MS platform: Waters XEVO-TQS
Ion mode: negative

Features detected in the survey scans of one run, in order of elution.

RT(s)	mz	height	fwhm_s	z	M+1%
640	477.635	3.7e6	92	-	-
640	452.158	2.5e6	58	-	-
640	452.094	2.4e6	76	-	-
640	156.719	2.1e6	21	-	-
640	480.387	1.7e6	40	-	-
640	135.655	1.6e6	53	-	-
640	338.853	1.6e6	55	-	-
640	264.593	1.5e6	21	-	-
640	135.591	1.4e6	26	-	-
643	452.350	2.1e6	74	-	-
643	576.340	2.0e6	24	-	-
643	576.404	1.8e6	24	-	-
643	632.668	1.7e6	16	-	-
643	226.886	1.4e6	45	-	-
646	283.862	2.5e6	50	-	-
646	451.774	2.4e6	50	-	-
646	576.596	1.7e6	40	-	-
646	575.828	1.7e6	26	-	-
646	632.732	1.5e6	18	-	-
648	479.683	3.1e6	84	-	-
648	452.222	2.8e6	58	-	-
648	632.476	2.1e6	69	-	-
648	576.148	1.8e6	58	-	-
648	284.566	1.7e6	16	-	-
651	450.686	6.8e6	53	-	-
651	180.087	2.8e6	84	-	-
651	398.835	2.6e6	16	-	-
651	421.304	1.9e6	13	-	-
651	452.606	1.7e6	34	-	-
651	499.015	1.7e6	79	-	-
653	450.622	7.1e6	119	-	-
653	451.646	4.6e6	24	-	-
653	284.438	2.6e6	53	-	-
653	498.503	2.5e6	76	-	-
653	632.092	2.4e6	61	-	-
653	451.966	2.3e6	66	-	-
653	338.981	2.1e6	37	-	-
653	632.604	2.1e6	66	-	-
653	480.259	2.0e6	105	-	-
653	140.521	1.5e6	50	-	-
653	269.266	1.4e6	29	-	-
656	452.286	2.9e6	50	-	-
656	266.833	2.1e6	40	-	-
656	632.028	2.0e6	32	-	-
656	498.887	2.0e6	71	-	-
659	498.695	3.2e6	18	-	-
659	498.375	2.4e6	16	-	-
659	498.567	2.3e6	69	-	-
659	577.236	2.2e6	26	-	-
659	339.109	1.9e6	42	-	-
659	424.952	1.7e6	37	-	-
659	396.786	1.4e6	18	-	-
661	180.023	3.4e6	32	-	-
661	480.323	2.2e6	76	-	-
661	479.811	2.2e6	61	-	-
661	632.284	1.9e6	26	-	-
661	575.956	1.8e6	50	-	-
661	266.641	1.4e6	18	-	-
661	454.142	1.3e6	26	-	-
664	451.582	4.1e6	37	-	-
664	479.491	3.4e6	132	-	-
664	425.016	2.0e6	69	-	-
664	296.922	1.9e6	53	-	-
664	575.892	1.6e6	58	-	-
664	576.660	1.3e6	16	-	-
667	284.374	3.2e6	47	-	-
667	176.886	2.4e6	24	-	-
667	425.080	2.1e6	24	-	-
667	293.273	1.6e6	58	-	-
669	451.518	3.5e6	61	-	-
669	338.661	2.6e6	26	-	-
669	480.451	2.3e6	34	-	-
669	420.663	2.0e6	37	-	-
669	179.575	1.8e6	29	-	-
669	116.640	1.7e6	34	-	-
669	216.963	1.2e6	21	-	-
672	265.233	3.6e6	150	-	-
672	241.034	2.1e6	34	-	-
672	338.789	1.4e6	18	-	-
675	180.343	2.5e6	66	-	-
675	452.990	1.3e6	32	-	-
675	158.639	1.3e6	26	-	-
677	180.151	2.8e6	163	-	-
677	292.761	2.2e6	47	-	-
677	292.889	2.0e6	13	-	-
677	632.924	2.0e6	40	-	-
677	576.212	2.0e6	18	-	-
677	297.242	2.0e6	26	-	-
677	480.067	2.0e6	97	-	-
677	296.794	1.5e6	29	-	-
680	283.862	3.1e6	37	-	-
680	324.641	2.8e6	34	-	-
680	339.365	2.4e6	42	-	-
680	452.030	2.2e6	92	-	-
680	632.412	2.0e6	32	-	-
680	576.468	1.8e6	26	-	-
680	338.725	1.7e6	26	-	-
682	632.348	3.0e6	13	-	-
682	118.497	3.0e6	137	-	-
682	311.454	2.9e6	55	-	-
682	420.727	2.7e6	24	-	-
682	420.791	2.6e6	74	-	-
682	116.704	2.0e6	45	-	-
682	454.270	1.9e6	13	-	-
682	498.631	1.9e6	97	-	-
682	452.414	1.6e6	69	-	-
685	156.463	1.9e6	24	-	-
685	198.973	1.7e6	32	-	-
688	449.725	8.2e6	100	-	-
688	265.361	4.0e6	37	-	-
688	479.107	3.4e6	166	-	-
688	479.555	3.4e6	166	-	-
688	179.831	2.7e6	74	-	-
688	451.902	2.3e6	90	-	-
688	479.875	2.1e6	61	-	-
688	498.887	1.8e6	16	-	-
688	221.124	1.7e6	26	-	-
688	281.045	1.6e6	24	-	-
690	283.798	3.4e6	166	-	-
690	180.087	3.0e6	42	-	-
693	116.769	3.9e6	40	-	-
693	136.168	2.8e6	121	-	-
693	137.000	2.6e6	21	-	-
693	451.838	2.5e6	58	-	-
693	297.050	2.1e6	37	-	-
693	398.643	2.0e6	69	-	-
693	117.217	1.8e6	42	-	-
693	425.336	1.6e6	34	-	-
696	265.041	3.1e6	206	-	-
696	338.789	2.8e6	47	-	-
696	282.582	2.7e6	132	-	-
696	227.206	2.2e6	42	-	-
696	197.244	2.2e6	34	-	-
696	398.899	2.0e6	90	-	-
696	632.220	1.8e6	40	-	-
696	296.858	1.4e6	13	-	-
698	136.040	3.5e6	150	-	-
698	324.769	3.5e6	134	-	-
698	449.597	3.0e6	26	-	-
698	264.593	2.4e6	132	-	-
698	155.246	2.1e6	58	-	-
698	179.639	2.1e6	32	-	-
698	451.966	2.0e6	29	-	-
698	150.445	1.9e6	24	-	-
701	451.710	3.3e6	84	-	-
701	339.109	2.5e6	26	-	-
701	480.195	2.3e6	53	-	-
701	227.078	1.7e6	32	-	-
701	339.493	1.7e6	24	-	-
704	420.663	3.1e6	55	-	-
704	284.438	2.2e6	50	-	-
704	284.502	2.2e6	34	-	-
704	197.308	2.1e6	50	-	-
704	293.209	1.8e6	95	-	-
706	310.877	3.6e6	34	-	-
706	292.953	3.5e6	121	-	-
706	136.232	3.1e6	58	-	-
706	311.262	3.1e6	158	-	-
706	421.240	2.9e6	103	-	-
706	293.337	2.3e6	63	-	-
706	499.079	2.3e6	74	-	-
706	452.158	2.2e6	29	-	-
706	196.476	2.1e6	21	-	-
706	498.439	1.8e6	95	-	-
706	278.933	1.6e6	21	-	-
706	226.886	1.5e6	24	-	-
709	310.813	4.4e6	26	-	-
709	311.133	3.9e6	76	-	-
709	311.326	3.3e6	105	-	-
709	420.919	3.2e6	42	-	-
709	264.657	3.2e6	45	-	-
709	135.719	3.2e6	224	-	-
709	421.368	3.1e6	58	-	-
709	311.390	3.0e6	111	-	-
709	310.621	2.8e6	113	-	-
709	240.970	2.4e6	29	-	-
709	199.165	2.2e6	66	-	-
709	424.824	2.1e6	58	-	-
709	269.074	2.1e6	26	-	-
709	176.886	1.8e6	24	-	-
709	221.252	1.5e6	21	-	-
711	420.983	3.0e6	161	-	-
711	293.081	2.9e6	103	-	-
711	198.845	2.9e6	97	-	-
711	632.540	2.1e6	32	-	-
711	252.813	1.9e6	18	-	-
714	77.073	8.3e6	74	-	-
714	94.488	8.0e6	108	-	-
714	76.625	6.6e6	71	-	-
714	135.847	3.5e6	100	-	-
714	156.527	3.1e6	142	-	-
714	452.350	2.5e6	16	-	-
714	269.266	2.4e6	13	-	-
714	157.359	2.1e6	26	-	-
714	241.162	2.1e6	63	-	-
714	311.454	2.1e6	18	-	-
714	220.740	1.9e6	21	-	-
714	241.034	1.6e6	18	-	-
717	95.064	1.2e7	90	-	-
717	95.000	1.2e7	129	-	-
